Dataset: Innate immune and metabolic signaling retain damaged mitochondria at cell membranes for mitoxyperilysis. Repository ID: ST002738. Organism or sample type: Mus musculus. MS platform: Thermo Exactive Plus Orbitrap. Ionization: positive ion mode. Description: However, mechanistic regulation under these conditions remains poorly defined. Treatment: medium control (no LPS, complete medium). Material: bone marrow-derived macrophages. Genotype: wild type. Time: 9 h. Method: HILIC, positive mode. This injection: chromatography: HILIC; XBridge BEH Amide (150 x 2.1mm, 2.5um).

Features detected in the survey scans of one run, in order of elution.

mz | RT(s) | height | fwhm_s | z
352.915 | 631 | 1.8e5 | 43 | -
280.185 | 634 | 4.8e5 | 17 | 3
136.021 | 634 | 3.6e5 | 316 | -
717.551 | 634 | 3.0e5 | 9 | -
178.122 | 634 | 2.3e5 | 69 | -
372.310 | 636 | 1.5e6 | 9 | 1
836.539 | 636 | 1.0e6 | 17 | -
326.377 | 636 | 5.4e5 | 12 | -
838.554 | 636 | 4.2e5 | 42 | 1
194.081 | 636 | 3.4e5 | 12 | -
858.520 | 636 | 3.1e5 | 30 | -
419.773 | 636 | 2.8e5 | 19 | -
213.075 | 636 | 2.7e5 | 71 | -
480.344 | 638 | 1.6e6 | 9 | 1
488.310 | 638 | 1.3e6 | 9 | -
706.592 | 638 | 8.5e5 | 9 | -
81.045 | 638 | 5.7e5 | 32 | -
814.557 | 638 | 4.2e5 | 23 | -
510.292 | 638 | 4.1e5 | 9 | -
811.666 | 638 | 4.1e5 | 14 | 1
192.138 | 638 | 2.5e5 | 59 | -
337.316 | 638 | 2.3e5 | 35 | -
785.650 | 641 | 1.2e6 | 16 | 1
137.046 | 641 | 9.1e5 | 33 | -
552.402 | 641 | 7.2e5 | 9 | -
155.974 | 641 | 7.1e5 | 9 | -
360.361 | 641 | 7.0e5 | 14 | 1
759.634 | 641 | 5.8e5 | 19 | 1
298.346 | 641 | 4.9e5 | 12 | -
799.665 | 641 | 4.1e5 | 16 | 1
651.533 | 641 | 2.8e5 | 9 | -
164.139 | 641 | 2.7e5 | 56 | -
653.548 | 641 | 2.7e5 | 12 | -
811.526 | 641 | 2.6e5 | 42 | -
368.351 | 641 | 2.4e5 | 12 | -
719.567 | 641 | 2.2e5 | 9 | -
332.330 | 643 | 2.5e6 | 14 | 1
625.517 | 643 | 1.9e6 | 12 | 1
887.560 | 643 | 1.3e6 | 16 | 1
787.666 | 643 | 1.3e6 | 30 | 1
486.294 | 643 | 9.4e5 | 12 | -
270.315 | 643 | 8.7e5 | 38 | 1
550.386 | 643 | 6.2e5 | 12 | -
269.138 | 643 | 5.5e5 | 335 | -
242.184 | 643 | 4.6e5 | 21 | -
342.336 | 643 | 4.3e5 | 19 | -
251.077 | 643 | 4.1e5 | 31 | -
729.588 | 643 | 2.9e5 | 9 | -
165.139 | 643 | 2.4e5 | 14 | -
344.214 | 643 | 2.3e5 | 328 | -
701.557 | 645 | 1.8e6 | 12 | 1
599.502 | 645 | 1.1e6 | 12 | 1
717.588 | 645 | 1.0e6 | 12 | 1
783.512 | 645 | 6.5e5 | 12 | -
538.386 | 645 | 6.2e5 | 9 | -
452.313 | 645 | 5.3e5 | 9 | -
181.163 | 645 | 4.6e5 | 333 | -
568.338 | 645 | 3.3e5 | 12 | -
340.320 | 645 | 3.3e5 | 16 | -
271.205 | 645 | 2.6e5 | 297 | -
242.242 | 645 | 2.4e5 | 19 | -
102.099 | 645 | 2.2e5 | 299 | -
64.601 | 645 | 2.0e5 | 12 | -
689.556 | 648 | 2.5e6 | 9 | 1
546.353 | 648 | 2.5e6 | 11 | 1
460.279 | 648 | 2.4e6 | 11 | 1
304.299 | 648 | 2.1e6 | 9 | 1
336.313 | 648 | 1.6e6 | 28 | -
788.540 | 648 | 1.5e6 | 35 | 1
629.549 | 648 | 1.5e6 | 16 | 1
125.000 | 648 | 1.1e6 | 12 | -
212.175 | 648 | 8.9e5 | 56 | -
240.268 | 648 | 6.9e5 | 16 | -
785.509 | 648 | 6.5e5 | 28 | -
482.261 | 648 | 6.2e5 | 14 | -
810.523 | 648 | 4.9e5 | 49 | -
881.510 | 648 | 4.8e5 | 18 | 1
338.310 | 648 | 4.5e5 | 30 | -
760.508 | 648 | 3.7e5 | 30 | 1
340.393 | 648 | 3.0e5 | 18 | -
251.732 | 648 | 2.8e5 | 14 | -
231.174 | 648 | 2.1e5 | 142 | -
762.524 | 650 | 2.0e6 | 37 | 1
601.518 | 650 | 7.3e5 | 14 | 1
784.506 | 650 | 7.0e5 | 40 | -
91.622 | 650 | 6.3e5 | 9 | -
256.299 | 650 | 4.8e5 | 21 | -
85.101 | 650 | 4.7e5 | 18 | -
197.001 | 650 | 4.3e5 | 9 | -
792.562 | 650 | 4.1e5 | 37 | -
184.169 | 650 | 3.4e5 | 35 | -
346.309 | 650 | 2.9e5 | 21 | -
505.521 | 650 | 2.8e5 | 14 | -
404.235 | 650 | 2.7e5 | 306 | -
889.575 | 650 | 2.7e5 | 16 | 1
883.527 | 650 | 2.7e5 | 14 | -
815.559 | 650 | 2.5e5 | 32 | 1
242.324 | 650 | 2.4e5 | 21 | -
274.273 | 650 | 2.3e5 | 14 | -
631.565 | 650 | 2.2e5 | 25 | -
198.221 | 650 | 1.9e5 | 14 | -
861.539 | 650 | 1.8e5 | 26 | -
885.543 | 652 | 1.5e6 | 14 | 1
71.085 | 652 | 1.2e6 | 23 | -
544.337 | 652 | 1.2e6 | 9 | 1
880.587 | 652 | 1.1e6 | 14 | 1
863.560 | 652 | 9.1e5 | 14 | 1
555.362 | 652 | 6.3e5 | 14 | 1
734.494 | 652 | 4.8e5 | 28 | 1
214.171 | 652 | 4.6e5 | 14 | -
806.489 | 652 | 2.5e5 | 42 | -
776.540 | 652 | 2.5e5 | 33 | -
215.250 | 655 | 2.0e6 | 18 | 1
510.354 | 655 | 2.0e6 | 9 | -
605.549 | 655 | 1.6e6 | 21 | 1
510.391 | 655 | 1.6e6 | 9 | -
575.502 | 655 | 1.2e6 | 9 | 1
214.335 | 655 | 8.2e5 | 18 | 1
520.339 | 655 | 5.5e5 | 18 | -
857.510 | 655 | 5.0e5 | 9 | -
149.023 | 655 | 4.1e5 | 325 | -
212.237 | 655 | 3.9e5 | 16 | -
852.555 | 655 | 3.3e5 | 9 | -
835.527 | 655 | 3.1e5 | 23 | -
278.185 | 657 | 1.8e6 | 16 | 2
322.297 | 657 | 9.8e5 | 14 | 1
859.527 | 657 | 8.7e5 | 16 | 1
477.490 | 657 | 7.9e5 | 14 | 1
837.543 | 657 | 6.3e5 | 21 | -
508.339 | 657 | 5.5e5 | 9 | -
257.189 | 657 | 4.3e5 | 330 | -
815.697 | 657 | 3.2e5 | 33 | 1
229.266 | 657 | 3.0e5 | 14 | -
255.174 | 657 | 2.1e5 | 323 | -
308.282 | 659 | 2.0e6 | 16 | 1
337.333 | 659 | 1.5e6 | 16 | 1
812.539 | 659 | 1.3e6 | 59 | 1
576.279 | 659 | 1.2e6 | 9 | -
526.287 | 659 | 7.7e5 | 12 | -
854.571 | 659 | 6.2e5 | 11 | 1
549.487 | 659 | 5.7e5 | 12 | -
165.137 | 659 | 5.3e5 | 328 | -
191.143 | 659 | 3.6e5 | 16 | -
245.189 | 659 | 3.0e5 | 328 | -
882.601 | 659 | 2.8e5 | 16 | 1
831.496 | 659 | 2.0e5 | 9 | 1
504.305 | 661 | 2.6e6 | 12 | 1
403.232 | 661 | 1.1e6 | 335 | -
516.305 | 661 | 4.0e5 | 9 | -
449.459 | 661 | 2.7e5 | 12 | -
423.430 | 661 | 2.3e5 | 9 | -
309.302 | 664 | 1.3e6 | 12 | 1
270.315 | 664 | 1.2e6 | 14 | 1
502.290 | 664 | 8.2e5 | 16 | -
198.160 | 664 | 7.1e5 | 106 | -
834.521 | 664 | 3.5e5 | 80 | -
316.775 | 664 | 3.0e5 | 71 | -
311.105 | 664 | 2.7e5 | 26 | -
362.173 | 664 | 2.3e5 | 18 | -
395.398 | 664 | 2.3e5 | 9 | -
326.377 | 664 | 2.1e5 | 21 | -
370.740 | 664 | 1.9e5 | 52 | -
480.344 | 666 | 7.1e5 | 9 | -
294.266 | 666 | 4.6e5 | 14 | -
314.232 | 666 | 1.9e5 | 9 | -
466.328 | 668 | 1.5e6 | 10 | 1
476.274 | 668 | 1.3e6 | 10 | -
144.065 | 668 | 7.9e5 | 21 | -
161.092 | 668 | 4.4e5 | 14 | -
490.289 | 668 | 3.5e5 | 10 | -
192.069 | 668 | 3.3e5 | 24 | -
246.159 | 668 | 2.4e5 | 24 | -
286.200 | 671 | 5.6e5 | 14 | -
210.185 | 671 | 3.6e5 | 14 | -
430.959 | 671 | 3.3e5 | 14 | 3
323.471 | 671 | 2.4e5 | 14 | -
452.276 | 671 | 2.3e5 | 17 | -
323.722 | 671 | 1.9e5 | 21 | -
167.093 | 673 | 1.5e6 | 26 | -
464.313 | 673 | 1.5e6 | 10 | -
546.353 | 673 | 6.9e5 | 12 | -
111.055 | 673 | 4.5e5 | 109 | -
168.126 | 673 | 3.2e5 | 114 | -
460.279 | 676 | 8.7e5 | 10 | -
363.288 | 676 | 7.5e5 | 14 | 1
274.273 | 676 | 2.3e5 | 26 | -
147.076 | 676 | 2.0e5 | 19 | -
194.154 | 678 | 1.1e6 | 12 | -
510.354 | 678 | 5.7e5 | 10 | -
192.051 | 678 | 2.4e5 | 52 | -
258.278 | 678 | 2.3e5 | 31 | -
124.087 | 680 | 1.3e6 | 24 | -
361.273 | 680 | 1.3e6 | 12 | 1
643.282 | 680 | 8.0e5 | 12 | 1
123.079 | 680 | 7.0e5 | 12 | -
154.990 | 680 | 4.2e5 | 10 | -
324.734 | 680 | 4.1e5 | 10 | -
104.107 | 680 | 3.2e5 | 100 | -
603.291 | 680 | 3.1e5 | 10 | -
524.298 | 680 | 2.7e5 | 38 | -
